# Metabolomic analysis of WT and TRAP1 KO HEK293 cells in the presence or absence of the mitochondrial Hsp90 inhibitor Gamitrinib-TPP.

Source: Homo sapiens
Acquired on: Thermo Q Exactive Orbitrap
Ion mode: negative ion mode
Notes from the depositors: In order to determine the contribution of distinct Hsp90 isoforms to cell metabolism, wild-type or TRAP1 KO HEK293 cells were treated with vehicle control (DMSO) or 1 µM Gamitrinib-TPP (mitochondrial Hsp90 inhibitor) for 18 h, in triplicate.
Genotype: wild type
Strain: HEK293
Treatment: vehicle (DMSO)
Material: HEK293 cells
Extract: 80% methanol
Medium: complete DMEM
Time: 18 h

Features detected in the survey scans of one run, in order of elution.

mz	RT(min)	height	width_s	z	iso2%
154.948	16.39	3.5e5	64	-	-
203.057	16.39	7.2e4	35	-	-
142.026	16.39	4.3e4	225	-	-
145.094	16.39	3.1e4	9	-	-
391.108	16.39	2.7e4	28	-	-
320.063	16.41	1.0e5	34	-	-
237.125	16.41	8.4e4	230	-	-
362.084	16.41	3.7e4	12	-	-
233.030	16.41	2.8e4	8	-	-
347.060	16.43	9.9e4	30	-	-
155.947	16.43	4.3e4	90	-	-
114.936	16.43	3.6e4	118	-	-
313.186	16.45	1.3e5	22	-	-
211.931	16.45	5.1e4	63	-	-
122.033	16.45	2.7e4	168	-	-
243.075	16.47	6.5e4	29	-	-
155.009	16.47	3.4e4	43	-	-
267.094	16.47	3.1e4	25	-	-
119.039	16.47	3.0e4	48	-	-
129.970	16.47	2.9e4	231	-	-
313.931	16.49	5.5e4	47	-	-
385.016	16.49	4.9e4	30	-	-
287.912	16.49	4.9e4	59	-	-
146.096	16.49	4.6e4	29	-	-
227.102	16.52	4.7e5	33	1	-
154.948	16.52	3.7e5	11	-	-
265.057	16.52	1.9e5	28	-	-
309.105	16.52	8.2e4	29	-	-
145.092	16.52	3.9e4	28	-	-
429.063	16.52	3.0e4	26	-	-
379.030	16.52	2.8e4	30	-	-
321.060	16.54	7.2e4	37	-	-
185.091	16.54	3.7e4	26	-	-
235.954	16.56	1.6e5	61	-	-
397.041	16.56	9.8e4	29	-	-
161.036	16.56	2.7e4	77	-	-
135.031	16.60	4.6e4	21	-	-
76.970	16.60	3.2e4	57	-	-
124.052	16.63	3.1e4	189	-	-
155.009	16.65	3.3e4	25	-	-
